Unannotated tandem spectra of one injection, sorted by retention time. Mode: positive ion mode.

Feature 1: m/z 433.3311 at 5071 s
Peak m/z  RelativeIntensity
83.0807  3
85.0786  28
99.0855  15
127.0290  57
141.0334  67
148.9488  16
208.9299  5
210.9459  7
213.0106  2
239.0474  2
275.0510  100
289.0901  96
293.0851  27
307.1415  25
318.8683  7
320.8593  57
321.8244  3
322.8750  39
323.9322  3
345.2459  3
373.2086  4
375.1960  3
377.1765  3
397.2397  2
414.4488  5
415.3555  16
416.3269  5

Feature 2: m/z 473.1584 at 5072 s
Peak m/z  RelativeIntensity
100.1120  7
103.0754  12
116.9681  17
123.0421  4
123.0807  3
137.0574  2
146.0793  2
167.1539  3
168.9351  2
181.0831  4
193.0838  3
195.0360  100
197.0776  4
209.0790  4
217.0159  3
237.0827  43
253.1414  4
255.1194  5
256.0013  2
261.9273  2
267.1218  9
281.1361  4
296.9421  4
305.0941  3
311.1516  3
325.1612  4
341.1555  5
361.1570  8
385.2162  3
399.2017  2
417.2188  17
470.2560  2

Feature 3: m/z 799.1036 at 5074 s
Peak m/z  RelativeIntensity
184.0922  19
295.2202  8
325.1043  11
429.1030  12
517.4288  6
523.3300  9
525.5446  8
569.3207  7
605.2665  8
611.5216  6
653.4104  9
654.5094  8
657.7593  14
658.6304  9
666.7050  7
669.4452  6
699.7196  8
710.7805  11
711.7377  7
713.3766  7
714.3931  6
725.5798  10
737.8044  7
738.6439  22
739.5668  100
740.6470  35
741.6555  25
742.5850  6
755.5840  24
762.8984  13
763.6853  11
767.5919  6
771.1292  9
780.6805  35
781.6572  91
782.4430  12

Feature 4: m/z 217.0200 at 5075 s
Peak m/z  RelativeIntensity
111.1351  4
129.1541  4
133.0648  3
134.9869  4
137.1198  4
147.0972  9
155.1691  42
157.0222  100
158.1169  14
159.1151  7
173.0891  59
175.1640  21
175.9643  66
183.1317  12
189.2227  9
199.1058  98
200.1947  15

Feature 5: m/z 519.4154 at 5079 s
Peak m/z  RelativeIntensity
253.1929  10
255.1424  7
269.1977  5
281.0891  7
295.2212  5
311.2379  5
313.2362  8
327.2280  10
329.1756  5
371.2822  6
387.2969  11
389.3164  6
403.3322  7
405.2677  5
407.2817  5
417.3610  5
419.3499  5
420.3652  8
431.4331  7
445.3053  18
447.4122  11
457.4322  9
459.3730  25
460.4052  9
461.3653  20
462.3795  6
463.3808  6
473.4210  6
474.2504  7
483.4279  13
484.4347  6
487.3030  10
500.7001  14
501.4688  100
502.3553  18
503.2125  15

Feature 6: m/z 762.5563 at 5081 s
Peak m/z  RelativeIntensity
100.1124  100
184.0735  87
185.0770  3
495.2662  8
551.3289  14
607.3916  11
663.4539  3

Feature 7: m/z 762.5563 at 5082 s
Peak m/z  RelativeIntensity
183.9519  15
577.5950  3
607.4790  8
663.4521  100
664.1788  3
743.9274  2
744.6669  7
745.5767  3

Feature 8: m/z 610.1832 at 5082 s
Peak m/z  RelativeIntensity
100.1123  5
149.0449  49
167.0554  11
221.0844  56
225.0435  6
239.0948  26
255.2318  3
266.9992  16
268.9779  5
281.0514  33
283.2635  25
285.0098  100
299.0620  44
311.2958  4
326.9652  5
339.0400  2
341.0177  3
344.9763  14
355.0700  95
400.9848  25
415.0377  6
418.9959  16

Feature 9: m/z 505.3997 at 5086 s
Peak m/z  RelativeIntensity
139.1204  5
203.1602  4
221.1791  6
229.1182  4
235.1870  10
282.1470  4
283.1737  5
293.1440  12
301.1843  4
329.2588  4
389.2793  5
391.3105  7
393.3635  4
403.4325  9
417.3994  8
424.1967  6
429.2680  7
431.3167  8
433.3778  8
443.6958  6
445.3737  37
446.2195  10
447.2428  43
449.3431  4
459.4617  20
460.2570  12
461.4337  7
462.5421  5
469.3141  9
470.2202  6
476.2283  5
487.3298  100
488.3118  41
489.1750  9
496.1687  9
497.2000  13

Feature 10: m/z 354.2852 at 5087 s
Peak m/z  RelativeIntensity
103.0377  100
175.0323  71
336.3657  7
337.2250  31

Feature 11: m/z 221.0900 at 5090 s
Peak m/z  RelativeIntensity
90.9525  2
102.9527  3
104.9683  9
116.9683  5
118.9839  76
132.9996  4
136.9947  2
160.9270  2
161.0308  51
179.0414  17
221.0880  100

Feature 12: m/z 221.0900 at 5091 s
Peak m/z  RelativeIntensity
111.1157  8
119.0792  5
121.1247  6
123.1546  8
130.8972  2
137.0956  9
147.1441  6
151.1305  5
161.0549  41
163.1431  18
164.2040  4
175.1809  15
179.0753  8
180.0355  3
185.1191  3
191.1736  2
193.2092  3
203.1538  100
204.2082  3

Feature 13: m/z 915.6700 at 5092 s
Peak m/z  RelativeIntensity
469.3507  100
470.2275  3
653.5656  2
827.7111  5
837.9579  2
853.7457  2
855.7795  11
856.7655  3
857.7500  4
897.5511  15
898.5983  4

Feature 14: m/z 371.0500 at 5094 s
Peak m/z  RelativeIntensity
106.0865  2
116.9682  15
159.0149  3
192.8975  2
195.0361  100
268.9500  8
310.9973  10
329.0077  11
353.0442  4
371.0550  6

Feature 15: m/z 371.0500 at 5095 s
Peak m/z  RelativeIntensity
106.1140  3
111.0592  5
123.0822  3
128.9601  27
146.9788  16
161.1057  3
183.0674  4
195.0205  18
209.0387  4
223.0888  3
237.1329  3
239.0965  2
240.2666  3
241.1202  24
253.1794  4
255.1922  5
259.1408  68
265.2989  3
268.1957  5
269.0197  4
283.1183  4
293.2459  3
295.0446  15
297.2204  7
310.9757  17
312.1799  4
313.1593  5
325.2906  3
326.8911  3
328.2703  3
328.9888  100
335.2407  5
352.2754  6
353.1244  40
354.2041  9
355.1479  52

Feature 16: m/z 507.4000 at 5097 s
Peak m/z  RelativeIntensity
195.1217  3
235.1413  4
261.1438  2
271.1821  2
325.1492  3
335.3094  3
337.3111  4
345.2182  3
347.3159  3
349.3304  3
351.2709  2
377.2478  2
389.3668  3
391.3366  2
395.2258  4
403.3314  3
407.1243  3
408.3926  3
409.4015  3
417.4504  3
419.3435  6
433.3927  5
443.5149  3
447.3545  27
448.5302  8
449.7832  28
451.3945  4
461.3766  16
462.3728  83
463.3225  4
471.4690  10
472.3330  3
475.5422  3
479.3826  3
489.3935  100
490.3157  17

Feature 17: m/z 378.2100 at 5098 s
Peak m/z  RelativeIntensity
97.0891  22
99.0349  25
101.1218  8
111.0898  13
113.0581  18
115.0624  7
123.0286  9
140.9722  9
153.1023  13
157.1279  9
179.1152  7
185.0540  6
195.1340  7
248.1602  17
262.2556  8
276.2057  7
289.2581  10
290.1920  7
293.1191  10
315.0684  14
316.2334  12
317.2225  7
318.1648  25
319.1556  20
320.0732  11
321.1707  11
332.4022  16
333.2579  13
335.2030  10
336.2719  13
342.3336  7
343.1595  22
350.2845  9
359.3699  26
360.2497  100
361.1911  84

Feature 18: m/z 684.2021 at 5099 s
Peak m/z  RelativeIntensity
100.1120  5
118.0503  2
147.0652  3
149.0449  32
167.0553  7
209.0116  2
221.0842  34
223.0637  5
225.0429  31
239.0948  17
266.9966  2
281.0514  15
285.0099  22
299.0618  19
341.0179  59
355.0700  51
359.0287  100
400.9859  11
415.0380  2
418.9957  10
429.0887  29
475.0024  6
569.3986  3

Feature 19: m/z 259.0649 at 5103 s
Peak m/z  RelativeIntensity
95.0899  3
97.0807  2
109.0723  7
123.1239  19
135.1027  3
150.9880  4
153.1624  6
156.1665  5
156.9768  28
167.1525  3
171.0882  6
173.1513  8
177.1757  4
183.1672  3
185.1388  10
187.1325  4
195.1098  7
199.1732  44
200.0343  6
201.2264  7
202.1635  2
203.1910  28
213.1687  19
215.1690  14
217.1525  56
217.9048  6
221.1423  3
223.1447  5
224.1871  5
227.1473  12
230.2516  5
231.0965  8
241.1868  100
242.1559  37
245.1813  3

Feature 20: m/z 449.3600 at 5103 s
Peak m/z  RelativeIntensity
95.0858  3
100.1127  4
109.1011  7
123.0815  4
123.1169  7
143.9777  3
149.0234  10
150.0270  10
207.2425  3
307.1387  3
307.8901  3
361.2738  3
431.3140  3
431.3570  4
449.3594  100

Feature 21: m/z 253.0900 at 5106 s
Peak m/z  RelativeIntensity
95.0854  3
100.1124  6
108.9267  47
109.1014  3
116.9683  6
123.0804  2
123.1166  2
126.9372  11
132.9630  17
149.1327  3
150.9734  5
168.9841  100
179.0682  4
193.0027  2
193.0202  3
193.1584  2
195.0361  6
195.0999  3
197.1172  2
211.0309  24
211.1531  3
217.1584  3
235.1286  2
235.1675  4
235.2026  2

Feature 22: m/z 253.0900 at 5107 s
Peak m/z  RelativeIntensity
123.1605  3
137.0691  3
151.1983  3
165.1548  2
168.9920  13
177.0585  4
179.1658  5
181.1273  3
183.2215  2
189.1263  2
193.0340  14
195.0645  21
195.9615  2
197.0429  3
207.2124  8
210.1889  3
211.0066  100
211.8642  4
217.1478  13
235.2066  63
236.2083  5

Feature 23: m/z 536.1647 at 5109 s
Peak m/z  RelativeIntensity
100.1125  3
147.0659  3
149.0450  56
167.0555  13
221.0846  10
223.0636  10
225.0434  4
239.0954  5
281.0515  77
299.0622  100
302.9078  2
320.9200  4
322.9152  2
326.9658  5
341.0182  9
344.9766  25
358.8446  3
359.0290  14
415.0372  44
417.8579  16
434.8609  2
451.8624  3
476.8711  14
503.1083  2

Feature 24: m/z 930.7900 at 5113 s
Peak m/z  RelativeIntensity
298.1727  6
409.2008  7
489.4716  6
576.4646  14
578.4586  7
582.7737  6
594.5083  13
599.7399  7
602.7096  6
603.5695  14
631.8289  7
633.5305  8
652.2812  7
686.6573  7
698.4711  6
702.5427  7
716.7260  8
725.3064  6
747.7579  7
784.9651  17
785.6620  8
812.9882  6
825.9575  8
828.6241  8
842.7828  6
843.7806  6
856.6776  8
868.7812  7
870.7916  31
871.7654  20
872.8123  10
878.2443  8
895.1486  12
900.6251  7
912.9038  100
913.8602  33

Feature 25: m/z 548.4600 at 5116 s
Peak m/z  RelativeIntensity
195.1180  5
227.1358  6
305.2907  8
306.2134  14
341.3016  6
387.2211  5
394.4174  5
417.2641  5
418.2755  14
431.4306  8
447.4661  6
448.2763  12
449.3484  26
451.3183  6
460.3326  10
461.4527  10
463.2458  11
472.3725  5
474.3226  6
475.4538  24
486.4665  5
487.5916  5
488.5225  29
489.4101  10
490.3010  17
491.2441  13
493.3837  5
502.5210  9
503.4234  6
512.4626  12
513.4879  10
521.3353  6
529.6217  10
530.5470  100
531.4517  42
532.3370  6

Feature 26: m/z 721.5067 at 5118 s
Peak m/z  RelativeIntensity
184.1050  30
369.3527  15
377.2823  11
385.2751  11
421.3636  9
459.4889  10
479.5526  14
485.5102  10
489.4841  20
491.3364  9
493.5147  9
517.3043  9
533.5646  18
545.2496  11
547.4857  9
551.7534  10
573.3190  13
575.2122  8
589.5543  28
591.2969  23
595.5488  9
597.5553  11
602.7869  12
605.5630  12
621.6533  11
623.5399  10
633.6049  30
645.7263  12
647.3927  34
661.5184  88
663.5057  18
665.4598  12
686.6964  15
687.5682  14
703.5033  100
704.5337  16

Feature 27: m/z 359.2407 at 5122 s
Peak m/z  RelativeIntensity
123.1213  15
137.0984  10
149.0592  4
171.0397  5
177.0224  9
181.1929  4
197.0527  5
211.1638  9
239.1976  9
245.1725  5
247.2456  5
251.1513  13
253.1186  6
255.1880  6
261.1492  5
264.1987  4
267.3011  4
271.0538  23
274.1272  4
275.2059  5
283.1179  5
285.2067  14
295.2327  5
298.9109  34
301.2490  10
312.0585  5
313.2980  10
314.2348  10
315.2600  8
317.1639  23
323.3044  8
324.3393  5
331.2679  4
339.4057  5
341.2342  100
342.2861  42

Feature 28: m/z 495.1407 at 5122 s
Peak m/z  RelativeIntensity
217.0181  2
259.0651  100
327.0780  3
383.1408  12
439.2034  27

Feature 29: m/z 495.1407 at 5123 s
Peak m/z  RelativeIntensity
259.0379  100
383.2145  2
435.2864  4
437.3490  2
439.2295  24
450.4410  2
476.4582  4
477.4584  9

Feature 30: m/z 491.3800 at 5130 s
Peak m/z  RelativeIntensity
181.1719  3
193.0755  4
197.1039  3
255.0974  4
289.2971  3
307.2083  3
319.3000  4
329.2775  3
333.3751  3
363.1430  3
379.3929  4
389.2999  5
391.2787  7
392.3664  7
403.3411  22
417.3806  10
427.4550  4
429.4726  4
431.2614  29
432.1611  10
433.4072  15
434.6908  5
435.3144  15
445.4387  4
446.4133  5
447.4013  4
449.1765  4
450.0426  7
455.2415  14
456.4296  6
463.4483  3
472.5494  5
473.4083  100
474.3840  15
476.3737  4
483.1496  5

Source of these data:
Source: Mus musculus
MS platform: LTQ Orbitrap Velos
Time: 4 days
Material: lung
Method: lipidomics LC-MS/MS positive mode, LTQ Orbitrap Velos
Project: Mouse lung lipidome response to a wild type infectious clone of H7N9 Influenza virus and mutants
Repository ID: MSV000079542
